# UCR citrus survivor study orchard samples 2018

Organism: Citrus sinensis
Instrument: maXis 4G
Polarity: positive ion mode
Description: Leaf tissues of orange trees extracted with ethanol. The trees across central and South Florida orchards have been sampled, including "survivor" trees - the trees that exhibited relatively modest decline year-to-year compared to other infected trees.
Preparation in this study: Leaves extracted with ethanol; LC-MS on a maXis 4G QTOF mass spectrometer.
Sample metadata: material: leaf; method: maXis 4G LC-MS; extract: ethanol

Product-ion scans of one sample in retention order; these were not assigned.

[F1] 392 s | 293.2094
Product m/z	Abundance
95.084	82
105.073	77
115.071	116
133.025	98
134.061	84
167.055	109
177.098	77
179.074	91
193.092	77
199.108	80
202.060	77
221.061	98
235.063	100
235.205	80
238.089	171
238.910	87
251.069	508
251.998	80
277.069	73
277.220	112
282.079	125
293.210	1000

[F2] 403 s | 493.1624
Product m/z	Abundance
184.074	86
186.086	10
213.055	10
217.124	11
229.087	11
251.067	52
252.067	11
257.081	19
265.084	251
266.088	53
273.065	12
297.078	16
297.117	16
334.121	15
344.133	10
401.123	10
490.196	13
490.345	46
490.681	12
491.199	92
491.284	15
493.162	1000

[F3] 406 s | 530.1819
Product m/z	Abundance
189.057	240
243.101	179
269.211	546
273.062	201
285.063	526
286.065	163
287.080	133
288.087	614
289.090	129
300.088	375
324.086	183
339.110	282
354.134	763
355.142	164
427.068	447
428.074	230
442.094	338
474.118	1000
475.122	338
511.382	172
528.238	151
530.185	696

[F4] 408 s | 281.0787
Product m/z	Abundance
89.062	92
112.992	84
134.061	82
144.093	64
165.068	70
165.114	94
168.085	68
189.057	88
195.067	82
198.113	64
208.094	76
209.088	64
226.117	66
227.095	100
235.139	66
248.107	70
248.142	72
250.046	76
254.157	86
266.041	72
279.237	72
281.078	1000

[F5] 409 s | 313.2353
Product m/z	Abundance
159.042	18
175.040	47
187.038	19
201.054	27
203.034	207
215.035	55
215.069	29
217.050	83
229.050	18
229.083	27
239.070	23
243.100	20
245.082	35
257.080	161
258.084	24
259.096	359
260.098	20
271.096	86
272.101	18
286.074	29
293.214	25
313.236	1000

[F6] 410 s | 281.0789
Product m/z	Abundance
85.064	50
133.069	43
149.135	56
168.082	65
181.088	85
182.091	59
187.039	60
190.139	46
196.112	93
200.106	71
218.109	57
231.065	48
236.038	46
238.163	55
248.069	42
248.159	52
254.154	42
263.240	53
264.078	52
266.151	118
268.084	45
281.078	1000

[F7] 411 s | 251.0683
Product m/z	Abundance
108.078	102
109.062	123
111.078	108
120.045	99
121.101	196
129.072	102
137.132	175
149.062	133
165.072	123
167.074	105
179.089	99
181.038	111
181.091	184
187.043	111
193.052	145
195.098	108
205.098	105
233.140	105
234.133	108
235.139	145
249.113	238
251.070	1000

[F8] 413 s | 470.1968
Product m/z	Abundance
131.048	151
159.044	64
175.040	169
186.057	61
189.054	547
190.059	62
203.070	122
213.055	65
227.071	60
228.102	1000
229.087	140
229.104	166
241.086	55
241.158	62
243.102	110
251.069	90
255.101	97
269.118	107
295.132	63
414.137	59
415.122	84
470.199	275

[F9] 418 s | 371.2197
Product m/z	Abundance
97.064	53
134.060	126
135.043	48
135.082	51
161.131	118
215.068	64
229.047	47
246.088	48
257.083	151
259.096	60
271.101	51
277.217	138
285.114	278
286.115	140
313.142	88
314.104	48
315.122	75
315.234	49
350.135	83
351.253	324
352.258	52
371.219	1000

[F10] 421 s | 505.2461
Product m/z	Abundance
181.088	14
189.054	6
196.111	15
200.107	15
201.112	18
222.089	99
223.092	17
240.102	8
242.118	9
245.088	7
257.081	12
259.097	11
266.153	19
306.147	162
307.150	28
313.098	10
313.143	11
488.189	6
497.191	29
497.695	13
503.325	18
505.246	1000

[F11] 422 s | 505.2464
Product m/z	Abundance
158.061	8
181.089	19
194.096	12
196.113	16
197.114	8
200.107	27
201.111	20
202.114	10
222.090	132
223.093	25
229.087	15
234.132	8
240.103	11
242.117	9
259.098	32
266.160	18
281.080	22
306.146	172
307.151	35
363.291	18
424.159	12
505.247	1000

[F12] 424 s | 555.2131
Product m/z	Abundance
185.060	138
213.056	572
214.061	144
244.060	368
258.078	126
266.157	100
270.076	101
272.055	1000
273.059	194
274.072	407
298.073	140
310.109	312
311.114	100
313.144	102
324.121	579
325.129	188
338.102	371
354.099	100
552.204	210
553.209	136
553.281	150
555.210	937

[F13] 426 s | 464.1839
Product m/z	Abundance
222.091	154
265.084	1000
266.089	125
267.091	32
464.184	630

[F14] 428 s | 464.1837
Product m/z	Abundance
200.107	72
219.067	36
222.090	107
223.090	41
265.085	1000
266.089	173
382.103	42
461.334	31
464.186	789

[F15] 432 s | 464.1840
Product m/z	Abundance
121.027	39
141.023	52
147.116	63
177.045	47
189.090	37
222.089	210
245.082	36
252.058	58
265.084	894
266.088	224
280.090	40
288.086	40
295.239	42
299.127	45
355.132	49
375.709	39
397.198	57
401.122	61
412.228	42
412.730	37
457.192	117
464.184	1000

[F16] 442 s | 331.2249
Product m/z	Abundance
81.031	1000
81.071	108
95.084	82
107.087	121
109.101	100
111.042	959
119.084	55
121.101	114
129.054	72
135.116	64
147.116	111
163.147	145
169.083	135
203.182	144
217.014	247
231.030	94
243.173	928
244.175	185
261.180	88
273.074	315
329.140	189
331.226	450

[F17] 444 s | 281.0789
Product m/z	Abundance
81.071	169
93.059	58
95.088	86
119.088	142
121.098	64
131.048	108
131.084	76
167.076	78
169.124	61
187.155	88
194.057	61
194.098	59
195.076	74
220.112	83
220.141	64
228.984	71
229.077	59
237.110	61
238.092	90
251.128	59
262.198	85
281.080	1000

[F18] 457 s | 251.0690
Product m/z	Abundance
83.085	56
111.030	48
113.861	58
145.107	50
147.115	48
162.061	62
165.026	54
168.087	145
172.039	54
180.071	47
182.102	108
194.099	171
195.105	245
196.113	82
200.065	73
210.126	223
229.092	55
234.129	151
235.134	191
235.212	74
236.104	81
251.067	1000

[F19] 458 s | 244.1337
Product m/z	Abundance
131.051	239
132.078	38
134.059	134
144.060	39
147.047	36
159.045	102
160.074	60
161.059	43
173.060	118
175.037	97
177.056	62
187.038	112
188.071	1000
189.055	929
190.057	87
201.052	81
212.084	42
213.052	48
214.060	37
215.064	36
244.133	831

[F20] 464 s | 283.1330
Product m/z	Abundance
131.050	163
141.028	50
155.083	45
159.041	99
177.049	66
181.065	39
181.088	41
182.071	31
189.055	668
190.058	77
203.074	31
210.068	96
211.078	93
225.091	121
226.095	46
256.057	45
262.075	612
263.080	47
271.080	1000
272.080	64
280.083	187
283.132	228

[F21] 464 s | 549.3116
Product m/z	Abundance
131.047	144
181.089	215
182.095	131
189.055	386
194.095	113
196.112	333
198.128	98
203.071	89
248.144	190
249.150	77
250.161	123
266.154	1000
267.158	132
268.172	273
283.135	119
313.143	90
324.127	93
485.202	266
486.200	188
507.180	118
531.302	141
549.314	174

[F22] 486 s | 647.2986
Product m/z	Abundance
319.222	40
321.147	417
321.246	31
322.149	83
346.251	30
349.143	1000
350.146	252

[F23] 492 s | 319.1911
Product m/z	Abundance
177.054	239
178.057	32
195.066	1000
196.070	108
259.098	35
281.078	41
319.189	63

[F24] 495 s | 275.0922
Product m/z	Abundance
149.058	30
172.076	39
190.060	44
205.051	239
206.055	31
217.049	62
218.054	41
233.082	1000
234.085	140
275.091	106

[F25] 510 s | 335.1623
Product m/z	Abundance
81.069	213
91.056	156
95.085	299
109.103	209
111.088	246
121.066	146
127.038	156
177.164	153
183.082	130
197.120	133
201.050	126
204.070	126
247.213	173
281.111	203
282.101	153
306.099	169
308.090	199
315.093	123
324.138	219
331.170	123
333.106	173
335.158	1000

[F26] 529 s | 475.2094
Product m/z	Abundance
81.072	40
86.096	877
87.100	46
121.101	55
199.183	165
213.161	74
227.178	100
251.060	45
254.223	45
267.242	69
270.179	101
284.193	67
325.143	42
340.260	53
369.285	95
383.269	56
397.281	102
418.307	51
418.808	43
468.356	59
473.270	87
475.211	1000

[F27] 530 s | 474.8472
Product m/z	Abundance
86.097	1000
87.101	76
107.084	49
121.027	93
169.121	120
189.051	66
199.183	161
227.173	43
251.071	73
259.097	43
270.185	47
284.197	59
313.149	46
339.158	65
340.265	41
383.275	40
397.282	41
408.118	39
418.302	68
453.345	69
468.359	50
473.268	191

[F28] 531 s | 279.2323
Product m/z	Abundance
81.070	771
82.074	63
83.086	124
93.069	52
95.085	732
96.090	89
97.104	57
107.087	120
109.101	439
111.117	53
123.117	581
124.120	108
135.117	153
137.133	159
159.118	59
163.148	52
165.128	54
187.149	67
209.156	66
243.212	52
261.224	51
279.234	1000

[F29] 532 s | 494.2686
Product m/z	Abundance
168.080	50
175.039	51
180.081	55
181.088	174
196.112	250
197.115	49
198.128	102
206.096	42
220.114	134
221.116	48
227.070	77
234.129	158
235.135	221
236.140	52
237.151	40
245.083	174
250.159	1000
251.163	223
252.175	868
253.180	190
329.140	169
330.141	63

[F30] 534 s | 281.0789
Product m/z	Abundance
75.104	88
81.069	113
93.071	92
99.103	80
107.083	68
111.079	78
124.994	88
139.147	68
139.979	88
151.130	104
166.131	78
192.147	84
196.116	76
219.220	92
236.143	102
241.052	74
243.017	88
251.032	104
252.119	88
258.080	74
269.082	70
281.077	1000
